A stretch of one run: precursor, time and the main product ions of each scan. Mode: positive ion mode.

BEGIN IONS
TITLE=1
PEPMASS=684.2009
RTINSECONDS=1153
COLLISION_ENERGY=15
147.0660 22
149.0446 10
207.0325 33
221.0848 43
222.0859 11
266.9979 28
281.0517 24
324.9857 13
341.0173 100
342.0176 33
343.0148 22
355.0691 33
356.0680 11
400.9844 10
429.0876 51
430.0879 22
431.0851 9
684.1989 15
END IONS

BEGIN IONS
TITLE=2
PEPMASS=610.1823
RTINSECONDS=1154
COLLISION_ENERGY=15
147.0659 16
221.0838 34
265.0200 7
266.9977 55
267.9991 12
268.0057 5
268.9958 9
281.0498 38
282.0512 11
283.0489 5
326.9670 7
355.0696 100
356.0699 32
357.0682 17
384.9612 5
400.9830 22
415.0359 11
610.1732 5
END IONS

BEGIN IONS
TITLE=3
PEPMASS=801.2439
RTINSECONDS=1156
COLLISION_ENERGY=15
118.0704 41
121.1283 84
145.1048 55
313.2758 71
334.6917 46
339.2932 52
350.3446 75
428.3199 45
469.9236 48
497.4425 41
504.8257 45
508.4067 54
526.4991 48
579.6633 100
671.4645 54
774.5967 80
787.1267 50
794.5277 50
END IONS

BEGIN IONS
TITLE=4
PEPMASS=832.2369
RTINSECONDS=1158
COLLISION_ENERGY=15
147.0661 22
207.0328 17
221.0846 59
222.0852 13
266.9991 28
267.9997 13
281.0505 74
282.0522 20
326.9694 11
341.0160 26
342.0186 8
355.0694 100
356.0704 32
357.0675 18
400.9837 12
415.0362 12
429.0878 9
832.2407 18
END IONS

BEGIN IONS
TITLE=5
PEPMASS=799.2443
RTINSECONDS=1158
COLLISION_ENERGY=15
235.0208 41
264.1880 59
281.0525 39
333.2477 58
355.0695 42
403.4266 40
454.0189 53
500.2301 39
507.3773 39
536.4175 48
560.5647 100
569.6779 39
660.0549 39
682.6710 44
686.1642 38
686.2457 76
771.8814 39
774.6500 37
END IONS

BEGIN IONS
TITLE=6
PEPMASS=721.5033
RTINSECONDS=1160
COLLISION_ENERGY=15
112.1118 8
112.8975 8
131.0518 9
210.1128 7
228.1629 8
294.2278 8
309.2727 11
313.2879 10
362.3571 10
391.3604 100
404.6920 9
465.3633 10
545.4246 10
552.7512 23
705.6375 13
706.4763 9
706.4984 18
721.5046 17
END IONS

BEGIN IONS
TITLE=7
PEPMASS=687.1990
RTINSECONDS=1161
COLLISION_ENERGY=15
207.0317 80
221.0872 44
222.0858 39
223.0838 53
266.9979 44
268.9957 42
281.0496 51
341.0174 100
342.0134 52
343.0114 76
343.0195 93
344.0163 64
355.0681 56
357.0661 82
429.0870 45
431.0791 41
431.0901 58
432.0895 59
END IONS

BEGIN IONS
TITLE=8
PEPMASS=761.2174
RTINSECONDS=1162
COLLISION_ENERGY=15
147.0649 26
207.0328 28
221.0846 35
222.0840 22
266.9991 22
281.0509 95
282.0506 39
282.0580 15
283.0485 100
284.0489 21
327.9658 17
341.0178 23
342.0166 24
343.0134 39
344.0186 18
355.0703 19
505.1018 22
506.1074 19
END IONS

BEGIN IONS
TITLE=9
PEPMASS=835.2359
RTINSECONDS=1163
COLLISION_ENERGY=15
147.0668 59
149.0462 19
149.0636 24
221.0846 41
223.0832 33
267.0013 31
269.9964 17
281.0522 78
282.0500 53
283.0497 53
341.0148 22
341.0255 22
343.0184 36
355.0713 100
356.0694 73
357.0654 65
358.0659 24
417.0324 23
END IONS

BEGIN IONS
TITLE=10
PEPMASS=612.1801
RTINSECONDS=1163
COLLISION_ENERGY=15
102.0947 38
147.0667 26
149.0465 29
221.0819 39
221.0876 40
222.0898 30
266.9991 99
267.9979 22
268.9915 34
268.9986 28
281.0494 92
283.0448 34
355.0699 100
356.0695 99
357.0597 25
357.0672 90
401.9829 25
402.9877 49
END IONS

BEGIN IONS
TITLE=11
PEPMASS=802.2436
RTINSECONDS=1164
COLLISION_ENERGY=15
188.0912 5
298.2474 4
322.3332 8
355.0720 5
413.2660 4
448.3280 5
487.8915 6
493.4103 4
535.7142 6
548.5322 5
559.8165 4
587.4768 5
665.4210 4
705.2255 100
746.7419 4
775.4528 5
776.5961 6
794.4218 4
END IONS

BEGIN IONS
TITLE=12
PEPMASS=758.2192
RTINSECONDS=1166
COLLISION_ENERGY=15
147.0656 29
207.0327 19
208.0332 7
221.0840 23
266.9989 8
281.0511 100
282.0520 26
283.0470 16
326.9678 14
341.0175 42
342.0175 14
343.0168 7
355.0693 12
415.0349 17
429.0892 17
430.0914 7
503.1084 12
758.2194 16
END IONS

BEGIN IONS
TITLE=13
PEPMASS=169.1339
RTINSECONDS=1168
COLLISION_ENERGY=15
112.1120 49
114.0407 55
124.0876 43
131.0352 89
133.0649 38
153.0600 85
155.1167 100
END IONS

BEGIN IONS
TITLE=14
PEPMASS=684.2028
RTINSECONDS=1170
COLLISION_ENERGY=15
147.0659 23
207.0329 39
221.0840 32
222.0862 10
266.9990 30
281.0514 22
282.0508 10
324.9877 9
341.0178 100
342.0191 26
343.0151 15
355.0695 36
356.0688 11
400.9851 15
429.0886 44
430.0912 20
431.0851 11
684.2056 10
END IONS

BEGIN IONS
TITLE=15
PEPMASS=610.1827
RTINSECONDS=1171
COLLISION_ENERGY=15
147.0669 25
221.0845 47
222.0869 13
265.0210 7
266.9994 65
268.0000 12
268.9945 9
281.0513 45
283.0464 9
326.9644 14
355.0698 100
356.0683 24
356.0767 13
400.9811 15
400.9898 10
401.9838 11
402.9807 11
415.0328 8
END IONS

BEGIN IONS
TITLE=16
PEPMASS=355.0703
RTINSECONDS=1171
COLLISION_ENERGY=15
148.1195 100
178.9667 5
222.9393 5
222.9509 5
250.9675 27
253.1572 5
267.0002 31
267.9960 6
268.9982 7
269.0082 7
270.9937 7
271.1156 10
283.1855 8
324.9857 16
326.9701 9
327.2687 5
339.1778 9
341.0187 12
END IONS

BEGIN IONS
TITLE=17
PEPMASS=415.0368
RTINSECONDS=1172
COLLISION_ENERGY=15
116.0649 13
120.0795 9
129.0590 11
149.1048 12
165.0912 9
291.2336 29
297.9177 17
326.9649 100
326.9752 23
327.9688 20
328.9591 22
346.9752 18
381.2190 10
384.9536 47
390.2147 23
400.9882 16
401.2238 12
402.2119 16
END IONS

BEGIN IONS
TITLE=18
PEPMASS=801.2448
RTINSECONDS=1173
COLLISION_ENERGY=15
126.1543 33
274.3168 23
314.3620 21
350.2956 28
408.4086 23
422.0605 21
483.0470 24
510.4146 22
568.2025 35
584.5992 21
603.3261 21
612.4852 100
648.1996 33
692.9046 23
706.9023 27
729.8067 21
759.4434 36
760.0419 28
END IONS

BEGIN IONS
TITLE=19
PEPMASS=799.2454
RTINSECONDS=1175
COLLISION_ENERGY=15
133.0854 63
155.1252 88
156.1066 58
184.0726 95
184.1797 72
207.0334 60
215.1306 100
227.1969 58
311.0783 74
319.7525 56
355.0721 98
430.6891 74
472.1244 74
524.4675 74
773.3730 63
774.5282 61
774.6562 63
775.6681 65
END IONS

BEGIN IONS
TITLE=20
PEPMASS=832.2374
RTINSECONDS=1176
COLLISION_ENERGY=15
147.0662 16
207.0328 20
221.0847 47
222.0840 8
267.0008 32
267.9989 7
281.0511 85
282.0515 14
283.0512 12
326.9636 12
341.0196 26
355.0701 100
356.0706 42
357.0674 17
400.9853 12
415.0367 21
429.0884 15
832.2366 22
END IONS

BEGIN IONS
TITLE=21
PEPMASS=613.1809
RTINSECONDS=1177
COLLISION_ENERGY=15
148.0687 19
221.0847 14
223.0793 14
266.9988 48
267.9980 41
268.9879 12
268.9987 37
281.0493 13
282.0491 26
283.0457 16
355.0697 31
356.0682 25
356.0782 12
357.0692 100
357.2582 17
402.9839 23
403.9834 13
463.1035 16
END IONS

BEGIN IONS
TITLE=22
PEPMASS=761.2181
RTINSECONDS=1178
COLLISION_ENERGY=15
147.0669 31
207.0329 19
208.0331 18
221.0857 22
281.0523 100
282.0521 64
283.0507 71
284.0500 14
341.0186 49
342.0174 17
343.0127 16
343.0196 20
344.0149 22
355.0700 17
416.0320 14
417.0367 22
431.0887 24
505.1063 22
END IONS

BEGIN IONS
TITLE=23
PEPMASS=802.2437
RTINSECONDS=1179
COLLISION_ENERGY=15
112.8976 61
182.0242 44
184.0729 87
283.2553 56
339.2935 100
343.0194 45
393.8168 61
406.6868 77
431.6793 55
508.5864 60
528.3264 69
540.2045 68
623.0294 52
679.4656 55
699.6578 65
742.3374 53
778.4078 45
783.6358 45
END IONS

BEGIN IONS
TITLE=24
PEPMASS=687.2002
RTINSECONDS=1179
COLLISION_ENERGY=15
207.0334 28
209.0284 17
221.0842 42
222.0891 17
268.0018 17
268.9958 21
283.0495 32
341.0150 54
342.0216 31
343.0154 100
344.0137 50
355.0717 22
357.0660 57
429.0850 16
430.0917 19
431.0927 44
432.0845 26
687.2101 17
END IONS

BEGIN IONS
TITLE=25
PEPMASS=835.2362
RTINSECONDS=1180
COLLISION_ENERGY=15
147.0642 31
221.0836 84
222.0859 40
223.0807 57
266.9977 57
267.9997 50
268.9994 41
281.0457 39
281.0512 84
282.0494 33
282.0564 34
283.0474 100
355.0639 85
355.0731 78
356.0668 54
357.0664 89
358.0663 30
835.2441 31
END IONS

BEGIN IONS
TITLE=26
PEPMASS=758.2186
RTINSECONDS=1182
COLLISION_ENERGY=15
147.0663 25
207.0322 16
221.0844 26
266.9991 11
281.0510 100
282.0524 24
283.0491 11
326.9665 19
341.0173 47
342.0191 16
343.0167 10
355.0679 17
415.0374 13
429.0886 15
430.0889 9
503.1056 15
504.1054 8
758.2213 14
END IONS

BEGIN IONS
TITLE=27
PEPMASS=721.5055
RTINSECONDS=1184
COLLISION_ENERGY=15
124.0765 40
140.1039 49
184.0499 100
221.1369 41
296.2039 48
310.0359 38
314.2430 54
325.2317 68
376.8161 78
415.0230 46
564.1775 38
587.2686 46
644.5031 54
681.2056 46
693.1768 36
695.5958 73
701.0302 59
721.4979 65
END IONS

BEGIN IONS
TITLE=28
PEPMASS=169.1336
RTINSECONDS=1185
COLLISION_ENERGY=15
120.0886 62
123.0738 52
143.0603 42
153.1404 28
158.1105 32
169.1364 100
END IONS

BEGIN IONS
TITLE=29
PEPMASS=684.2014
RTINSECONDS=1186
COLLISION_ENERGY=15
147.0665 21
207.0330 35
221.0823 22
221.0870 18
266.9991 31
267.9987 9
281.0509 29
324.9853 13
341.0172 100
342.0177 38
343.0151 14
355.0685 36
356.0708 16
357.0669 9
400.9841 16
429.0878 62
430.0891 26
684.2037 13
END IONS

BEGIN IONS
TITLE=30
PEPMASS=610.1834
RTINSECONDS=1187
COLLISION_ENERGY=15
147.0657 17
149.0454 8
221.0836 59
222.0834 9
223.0796 8
266.9990 78
268.0003 13
268.9979 25
281.0504 57
282.0515 12
326.9643 15
355.0695 100
356.0703 60
357.0651 23
400.9832 27
401.9874 6
415.0360 11
610.1796 10
END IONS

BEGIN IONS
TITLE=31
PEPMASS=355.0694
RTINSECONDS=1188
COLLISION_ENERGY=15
250.9635 20
251.9607 9
252.9724 8
254.2521 9
267.0000 100
267.9976 14
269.0014 42
296.8048 7
302.9750 9
311.2408 13
315.0222 8
324.3102 7
324.9863 42
325.2163 10
327.0038 9
337.2542 7
340.1978 8
340.2253 11
END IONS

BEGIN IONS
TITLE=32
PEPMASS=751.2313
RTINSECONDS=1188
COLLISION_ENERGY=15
169.0553 100
226.2104 41
244.0996 40
278.2889 62
283.2628 56
456.3642 36
463.3559 67
471.1170 51
487.9739 44
495.4484 38
497.5023 48
509.4595 69
515.4038 38
591.4836 58
598.3173 38
638.6166 37
657.2642 64
709.6522 37
END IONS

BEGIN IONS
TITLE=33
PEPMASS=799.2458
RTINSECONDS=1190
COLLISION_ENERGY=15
222.0378 63
232.0994 60
271.2994 65
399.9840 61
423.0489 60
488.8965 60
489.7280 92
518.8879 92
521.5997 70
551.6776 60
610.8755 73
656.8682 62
664.8840 75
673.3317 73
697.6335 82
711.4905 100
763.9135 62
772.6388 96
END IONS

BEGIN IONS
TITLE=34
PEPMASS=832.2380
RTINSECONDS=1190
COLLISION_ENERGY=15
147.0664 20
207.0330 19
221.0847 30
222.0856 11
266.9944 8
267.0009 23
267.9985 8
281.0501 69
282.0540 9
326.9660 7
341.0184 23
342.0151 7
355.0700 100
356.0711 28
357.0676 19
400.9835 9
415.0343 10
832.2411 17
END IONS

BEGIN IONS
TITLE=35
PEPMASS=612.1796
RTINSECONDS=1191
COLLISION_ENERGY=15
147.0642 20
147.0688 28
148.0670 18
221.0822 44
222.0857 38
223.0841 17
266.9993 60
267.0172 16
267.9990 60
268.9985 41
281.0480 38
283.0479 32
355.0712 90
356.0681 89
357.0654 100
358.0685 17
401.9795 17
402.9835 30
END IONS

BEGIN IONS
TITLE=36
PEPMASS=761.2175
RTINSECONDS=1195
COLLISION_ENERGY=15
147.0649 28
207.0309 48
221.0844 43
222.0835 21
223.0836 23
281.0507 91
282.0511 100
283.0479 89
284.0510 32
341.0147 20
341.0235 21
343.0179 69
344.0190 22
357.0675 26
416.0383 20
441.6775 42
505.1063 19
761.2128 20
END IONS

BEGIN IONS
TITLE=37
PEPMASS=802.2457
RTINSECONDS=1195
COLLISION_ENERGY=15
156.1285 39
222.8049 46
253.2967 100
359.7403 42
411.9479 54
453.3544 47
510.5826 36
521.0558 55
556.5778 43
608.4258 50
648.0258 38
673.6942 38
681.7896 53
713.7777 47
740.6683 38
766.8978 62
785.0316 49
792.5385 70
END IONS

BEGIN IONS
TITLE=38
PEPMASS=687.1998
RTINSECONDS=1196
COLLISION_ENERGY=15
207.0344 30
208.0339 17
221.0850 33
223.0813 16
281.0521 24
283.0496 21
341.0174 31
342.0165 47
342.0229 18
343.0136 100
344.0127 30
344.0211 17
355.0700 18
357.0683 35
430.0858 20
431.0841 38
432.0867 25
687.1979 19
END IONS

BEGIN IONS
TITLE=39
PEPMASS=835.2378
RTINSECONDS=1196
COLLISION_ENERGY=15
147.0672 38
220.0286 100
221.0833 60
222.0854 22
223.0804 24
266.9989 29
268.9966 27
281.0444 19
281.0520 64
282.0542 45
283.0474 52
341.0160 24
342.0128 25
343.0186 31
355.0692 67
356.0693 63
357.0658 61
358.0635 21
END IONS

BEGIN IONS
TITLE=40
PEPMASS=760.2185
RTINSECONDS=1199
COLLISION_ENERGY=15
147.0671 27
207.0314 27
221.0849 21
267.0003 12
281.0513 100
282.0526 48
283.0512 41
326.9659 12
328.9653 12
341.0176 44
342.0157 26
355.0690 15
356.0692 12
357.0658 12
415.0364 16
429.0868 13
504.1014 13
760.2144 14
END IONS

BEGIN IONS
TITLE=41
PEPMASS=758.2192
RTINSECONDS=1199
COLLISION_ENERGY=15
147.0666 18
207.0321 26
221.0854 28
265.0182 8
266.9977 12
281.0514 100
282.0531 24
283.0450 9
324.9859 8
326.9676 10
341.0175 43
342.0174 12
355.0700 18
415.0383 13
429.0877 16
430.0940 8
503.1040 10
758.2193 18
END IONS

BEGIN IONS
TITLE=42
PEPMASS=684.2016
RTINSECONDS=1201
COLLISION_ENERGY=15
147.0662 22
207.0329 45
208.0340 10
221.0846 42
266.9954 16
267.0017 24
281.0522 31
324.9870 17
341.0185 100
342.0181 48
343.0143 30
355.0699 50
356.0693 17
400.9826 15
429.0898 47
430.0893 20
431.0836 13
684.2023 14
END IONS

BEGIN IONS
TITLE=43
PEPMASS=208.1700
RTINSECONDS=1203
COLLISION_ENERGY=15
137.0848 3
138.0932 3
149.0777 3
149.0849 4
151.0989 4
162.0909 20
162.0970 6
165.1133 8
176.1048 12
176.1097 9
177.1145 12
178.1221 27
179.1273 4
192.1379 70
193.1442 43
193.1493 16
194.1506 11
208.1696 100
END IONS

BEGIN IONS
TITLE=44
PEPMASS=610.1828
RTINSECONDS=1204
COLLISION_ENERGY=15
147.0662 16
149.0437 7
207.0311 8
221.0850 48
266.9949 22
267.0014 27
267.9994 17
281.0524 41
282.0546 9
326.9654 12
355.0698 100
356.0682 27
356.0793 7
357.0621 7
357.0720 11
400.9831 16
401.9874 12
610.1779 6
END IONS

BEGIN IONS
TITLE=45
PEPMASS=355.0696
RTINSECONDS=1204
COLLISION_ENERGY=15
151.0771 18
161.1373 18
164.1231 21
206.9990 24
244.0388 26
250.9695 71
251.9671 44
254.9251 22
267.0009 100
274.1373 20
298.9005 29
324.9854 68
324.9921 23
326.9736 55
327.0354 31
339.1806 36
341.0112 32
341.1923 19
END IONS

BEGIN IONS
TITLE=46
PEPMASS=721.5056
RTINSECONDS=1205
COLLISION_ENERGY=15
107.0503 56
114.8943 62
137.1163 54
147.0047 67
153.1374 56
218.1401 56
246.7840 59
267.3166 44
281.0490 56
451.3473 44
456.7847 69
521.2703 72
552.5071 62
553.4319 54
594.2346 100
641.4876 59
641.5012 67
688.5699 72
END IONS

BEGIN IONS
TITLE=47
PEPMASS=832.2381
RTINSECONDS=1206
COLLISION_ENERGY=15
147.0659 22
207.0326 20
221.0837 54
222.0863 7
266.9996 34
268.0025 8
281.0500 80
282.0493 11
282.0572 8
283.0506 9
326.9705 10
341.0164 24
355.0696 100
356.0691 23
356.0781 12
357.0668 12
415.0351 13
429.0907 9
END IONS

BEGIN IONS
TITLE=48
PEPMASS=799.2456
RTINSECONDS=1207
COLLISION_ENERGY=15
112.8971 55
184.0711 64
318.7187 77
333.1472 100
356.0696 75
359.0909 55
370.9304 66
401.3050 66
455.1329 66
534.9648 92
546.7221 60
565.7267 94
569.8887 70
683.3908 77
685.5335 60
702.2460 64
738.4049 62
744.5085 62
END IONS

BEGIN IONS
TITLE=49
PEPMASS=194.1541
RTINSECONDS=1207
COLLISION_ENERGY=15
110.0962 73
123.0893 55
123.0960 44
125.0536 36
128.0692 39
134.0857 100
137.1165 44
138.0906 68
139.1224 41
139.1275 45
144.0797 32
148.0779 36
163.1251 66
164.1098 37
167.1615 64
176.8015 76
179.1572 41
194.1524 34
END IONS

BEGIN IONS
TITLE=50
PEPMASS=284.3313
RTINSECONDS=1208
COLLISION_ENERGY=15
105.0691 5
178.9658 8
179.9627 8
186.1037 5
192.9823 10
198.9690 5
200.1043 5
201.0461 7
204.1319 5
212.0721 9
222.9375 8
237.9517 9
249.9929 5
250.9683 30
252.9688 5
268.2968 8
268.9938 5
284.3326 100
END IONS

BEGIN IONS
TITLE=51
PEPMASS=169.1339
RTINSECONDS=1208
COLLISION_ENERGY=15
113.5769 100
117.0571 41
166.0703 46
169.1326 46
END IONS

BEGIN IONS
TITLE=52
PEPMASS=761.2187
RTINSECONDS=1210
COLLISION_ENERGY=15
147.0668 39
207.0300 17
207.0365 18
221.0854 35
222.0868 16
223.0811 18
266.9986 17
268.0026 14
281.0506 100
282.0533 45
283.0483 30
326.9660 27
328.9638 17
341.0168 23
342.0204 33
343.0174 32
585.7241 19
761.2142 14
END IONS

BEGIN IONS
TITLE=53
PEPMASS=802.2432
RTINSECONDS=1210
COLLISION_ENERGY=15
101.9467 20
381.3171 11
484.3925 10
544.6534 12
562.2064 10
570.4608 9
576.0040 100
581.4947 14
605.7656 10
606.7668 10
632.8633 11
669.9426 10
702.0978 10
703.0369 13
721.4881 10
723.9227 11
730.4696 9
791.3914 16
END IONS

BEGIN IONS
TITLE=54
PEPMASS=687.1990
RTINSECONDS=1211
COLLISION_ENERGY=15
207.0356 79
208.0344 40
221.0854 64
223.0826 46
281.0527 37
283.0522 49
324.9848 35
341.0149 87
342.0164 57
343.0101 76
343.0184 100
344.0140 69
356.0671 70
357.0591 35
358.0688 35
431.0865 85
432.0829 34
432.0912 34
END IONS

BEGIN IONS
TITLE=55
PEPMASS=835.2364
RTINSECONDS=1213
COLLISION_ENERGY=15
147.0646 18
147.0686 18
207.0360 15
221.0858 52
222.0849 19
223.0819 22
266.9941 21
268.9972 26
281.0525 72
282.0526 43
283.0469 18
341.0185 15
343.0148 25
355.0694 84
356.0696 85
357.0659 100
358.0616 18
835.2405 29
END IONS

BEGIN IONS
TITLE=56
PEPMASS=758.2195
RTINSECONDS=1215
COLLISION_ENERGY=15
147.0660 28
207.0341 24
221.0838 32
222.0863 11
266.9980 13
281.0512 100
282.0470 12
282.0542 21
326.9657 20
341.0118 17
341.0180 38
355.0706 21
415.0359 15
429.0895 18
430.0888 8
503.1071 18
504.1033 9
758.2162 8
END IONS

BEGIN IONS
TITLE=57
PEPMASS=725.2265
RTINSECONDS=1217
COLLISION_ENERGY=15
121.0638 43
184.0757 50
227.9614 43
228.1553 67
244.7942 44
302.9219 39
308.2973 54
314.3079 54
329.3166 37
341.0146 37
401.3803 35
440.0011 65
523.4677 54
538.4094 43
656.3647 100
685.4443 54
687.4320 63
715.4075 69
END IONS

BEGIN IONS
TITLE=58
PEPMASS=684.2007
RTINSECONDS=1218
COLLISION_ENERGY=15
147.0663 27
207.0332 26
221.0842 35
266.9969 21
281.0515 25
324.9844 9
341.0168 100
342.0161 20
342.0250 11
343.0146 17
355.0697 34
356.0708 11
400.9848 13
429.0877 51
430.0845 8
430.0948 7
431.0928 7
684.2037 8
END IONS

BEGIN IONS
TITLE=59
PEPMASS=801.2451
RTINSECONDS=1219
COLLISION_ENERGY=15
215.0531 45
227.8232 74
358.8752 71
372.8324 45
456.9527 52
505.4586 45
521.4357 67
528.4763 45
539.1565 100
659.4468 50
678.5186 45
701.1951 90
701.9005 40
719.7502 52
761.0301 43
774.6625 57
787.3907 55
793.2453 69
END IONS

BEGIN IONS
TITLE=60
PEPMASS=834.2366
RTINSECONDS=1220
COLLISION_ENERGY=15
129.9734 38
147.0660 16
221.0853 69
222.0856 16
223.0818 18
266.9982 34
268.0005 17
281.0498 60
282.0522 37
283.0464 18
326.9653 14
341.0186 19
342.0182 24
355.0699 100
356.0701 78
357.0682 50
357.0768 15
834.2367 25
END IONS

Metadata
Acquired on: Waters SYNAPT G2-S
